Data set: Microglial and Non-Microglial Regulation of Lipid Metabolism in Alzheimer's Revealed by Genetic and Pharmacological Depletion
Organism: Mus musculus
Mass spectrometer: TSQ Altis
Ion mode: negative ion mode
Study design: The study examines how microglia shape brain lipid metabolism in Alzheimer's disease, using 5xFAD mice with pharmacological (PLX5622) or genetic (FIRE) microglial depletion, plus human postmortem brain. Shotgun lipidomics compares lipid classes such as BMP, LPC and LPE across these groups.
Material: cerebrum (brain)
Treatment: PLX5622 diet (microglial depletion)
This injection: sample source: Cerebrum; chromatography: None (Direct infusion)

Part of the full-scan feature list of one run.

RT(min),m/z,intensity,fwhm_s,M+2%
0.03,607.1,1.1e4,4,-
0.05,539.2,1.1e4,5,-
0.05,936.7,9.6e3,6,-
0.05,793.5,9.3e3,5,-
0.05,580.0,9.3e3,4,-
0.07,746.2,1.3e4,4,-
0.08,932.3,1.3e4,6,-
0.08,821.9,1.2e4,4,-
0.08,719.1,1.0e4,3,-
0.08,945.9,8.3e3,5,-
0.08,510.0,7.1e3,6,-
0.08,952.1,7.0e3,4,-
0.10,823.9,1.5e4,6,-
0.10,941.9,1.3e4,5,-
0.10,730.1,1.0e4,4,-
0.10,793.0,1.0e4,6,-
0.10,580.9,9.2e3,7,-
0.10,920.2,9.1e3,7,-
0.10,607.9,8.2e3,5,-
0.10,529.6,4.3e3,6,-
0.12,711.9,8.9e3,7,-
0.12,642.4,8.0e3,4,-
0.12,855.7,5.1e3,5,-
0.13,727.0,2.0e4,8,-
0.13,723.1,1.5e4,6,-
0.13,999.2,1.3e4,6,-
0.13,673.2,1.3e4,6,-
0.13,551.1,1.2e4,6,-
0.13,681.7,1.1e4,4,-
0.13,502.1,1.1e4,6,-
0.13,629.1,9.7e3,4,-
0.13,633.1,8.4e3,6,-
0.15,686.9,2.8e4,7,-
0.15,725.0,1.2e4,6,-
0.15,940.2,1.1e4,7,-
0.15,696.1,1.0e4,7,-
0.15,532.2,9.6e3,9,-
0.15,996.2,9.3e3,7,-
0.17,776.2,2.1e4,7,-
0.17,866.1,1.5e4,6,-
0.17,927.0,1.3e4,5,-
0.17,659.7,1.2e4,4,-
0.17,918.1,1.2e4,7,-
0.17,533.0,9.5e3,7,-
0.17,539.7,6.6e3,6,-
0.18,954.7,1.4e4,6,-
0.18,526.1,1.3e4,5,-
0.18,565.9,1.2e4,10,-
0.18,715.2,1.1e4,4,-
0.20,602.8,1.3e4,8,-
0.20,585.0,1.1e4,6,-
0.20,997.6,1.1e4,5,-
0.20,559.1,5.4e3,6,-
0.22,983.1,3.0e4,6,-
0.22,904.5,2.4e4,8,-
0.22,943.8,2.3e4,6,-
0.22,580.1,2.0e4,11,-
0.22,625.1,1.1e4,7,-
0.22,546.8,7.5e3,4,-
0.23,586.7,3.1e4,5,-
0.23,734.2,3.1e4,11,-
0.23,843.2,2.5e4,6,-
0.23,937.5,2.4e4,4,-
0.23,821.2,2.3e4,8,-
0.23,695.6,2.2e4,14,-
0.23,564.3,2.2e4,8,-
0.23,931.9,2.1e4,7,-
0.23,962.1,1.9e4,20,-
0.23,867.1,1.9e4,14,-
0.23,974.1,1.9e4,15,-
0.23,694.7,1.8e4,6,-
0.23,700.0,1.7e4,6,-
0.23,981.2,1.7e4,12,-
0.23,958.3,1.6e4,14,-
0.23,550.2,1.6e4,4,-
0.23,650.1,1.4e4,11,-
0.23,553.7,1.2e4,8,-
0.23,628.0,1.1e4,13,-
0.23,516.8,9.8e3,8,-
0.23,669.1,9.2e3,10,-
0.25,830.5,3.3e4,11,-
0.25,823.9,3.2e4,11,-
0.25,740.9,2.7e4,4,-
0.25,612.4,2.6e4,14,-
0.25,598.4,2.6e4,6,-
0.25,795.4,2.5e4,6,-
0.25,961.7,2.3e4,6,-
0.25,782.1,2.2e4,9,-
0.25,629.1,2.2e4,6,-
0.25,965.2,2.2e4,13,-
0.25,898.5,2.1e4,5,-
0.25,623.1,2.0e4,10,-
0.25,637.4,1.9e4,8,-
0.25,951.2,1.7e4,8,-
0.25,991.5,1.6e4,8,-
0.25,535.1,1.6e4,13,-
0.25,930.2,1.4e4,9,-
0.25,977.5,1.1e4,8,-
0.27,911.6,3.3e4,10,-
0.27,814.3,3.1e4,11,-
0.27,631.4,2.9e4,14,-
0.27,857.2,2.8e4,7,-
0.27,959.5,2.6e4,8,-
0.27,556.4,2.4e4,6,-
0.27,628.4,2.4e4,6,-
0.27,833.5,2.3e4,9,-
0.27,704.6,2.3e4,7,-
0.27,940.8,2.0e4,14,-
0.27,817.2,1.7e4,9,-
0.27,668.4,1.2e4,17,-
0.28,601.3,4.6e4,4,-
0.28,807.5,2.7e4,9,-
0.28,943.4,2.7e4,5,-
0.28,781.3,2.2e4,7,-
0.28,979.5,2.1e4,11,-
0.28,599.9,2.0e4,8,-
0.28,669.4,2.0e4,11,-
0.28,818.1,1.6e4,9,-
0.30,910.4,3.3e4,5,-
0.30,875.8,2.6e4,12,-
0.30,995.0,2.4e4,12,-
0.30,843.8,2.2e4,6,-
0.30,989.3,2.1e4,11,-
0.30,897.9,2.0e4,12,-
0.30,977.3,1.9e4,9,-
0.30,618.2,1.6e4,3,-
0.30,603.5,1.5e4,10,-
0.30,904.0,1.4e4,8,-
0.32,869.3,3.3e4,15,-
0.32,702.4,3.2e4,10,-
0.32,999.5,3.1e4,32,-
0.32,924.9,3.0e4,14,-
0.32,960.8,3.0e4,9,-
0.32,876.3,2.9e4,9,-
0.32,831.4,2.9e4,10,-
0.32,851.5,2.6e4,8,-
0.32,616.1,2.0e4,14,-
0.32,931.0,2.0e4,10,-
0.32,978.1,2.0e4,12,-
0.32,755.8,2.0e4,5,-
0.32,970.7,1.9e4,14,-
0.32,984.2,1.9e4,7,-
0.32,625.7,1.6e4,18,-
0.33,729.9,4.2e4,9,-
0.33,645.4,4.0e4,9,-
0.33,620.5,3.8e4,6,-
0.33,758.4,3.5e4,16,-
0.33,567.5,3.3e4,8,-
0.33,938.5,3.2e4,10,-
0.33,710.5,2.8e4,23,-
0.33,829.6,2.8e4,17,-
0.33,634.4,2.5e4,10,-
0.33,607.6,2.5e4,8,-
0.33,934.3,2.4e4,13,-
0.33,931.6,2.4e4,7,-
0.33,558.9,2.4e4,8,-
0.33,803.2,2.4e4,11,-
0.33,554.5,2.1e4,5,-
0.33,982.0,2.1e4,3,-
0.35,789.8,5.4e4,4,-
0.35,906.9,4.2e4,6,-
0.35,982.8,3.5e4,5,-
0.35,765.7,3.4e4,8,-
0.35,923.1,3.2e4,12,-
0.35,731.5,2.9e4,15,-
0.35,959.0,2.9e4,7,-
0.35,782.8,2.9e4,7,-
0.35,538.3,2.8e4,19,-
0.35,988.3,2.7e4,9,-
0.35,955.4,2.5e4,12,-
0.35,656.2,2.1e4,7,-
0.35,540.4,2.0e4,24,-
0.35,853.2,1.4e4,7,-
0.37,893.4,4.1e4,7,-
0.37,584.3,3.0e4,23,-
0.37,650.4,3.0e4,4,-
0.37,532.2,2.8e4,22,-
0.37,694.5,2.7e4,14,-
0.37,737.3,2.5e4,5,-
0.37,925.8,2.4e4,23,-
0.37,719.3,2.1e4,16,-
0.37,704.4,2.0e4,14,-
0.37,630.5,2.0e4,13,-
0.37,911.4,1.9e4,3,-
0.37,938.9,1.8e4,9,-
0.37,624.4,1.7e4,10,-
0.38,846.7,5.4e4,9,-
0.38,816.5,3.7e4,13,-
0.38,655.3,3.1e4,14,-
0.38,942.7,2.7e4,13,-
0.38,706.4,2.6e4,6,-
0.38,921.1,2.2e4,12,-
0.38,980.8,2.0e4,9,-
0.38,606.2,1.8e4,9,-
0.40,828.0,5.0e4,7,-
0.40,814.7,4.1e4,13,-
0.40,831.8,4.1e4,10,-
0.40,967.5,3.2e4,39,-
0.40,620.0,3.0e4,9,-
0.40,961.3,2.9e4,14,-
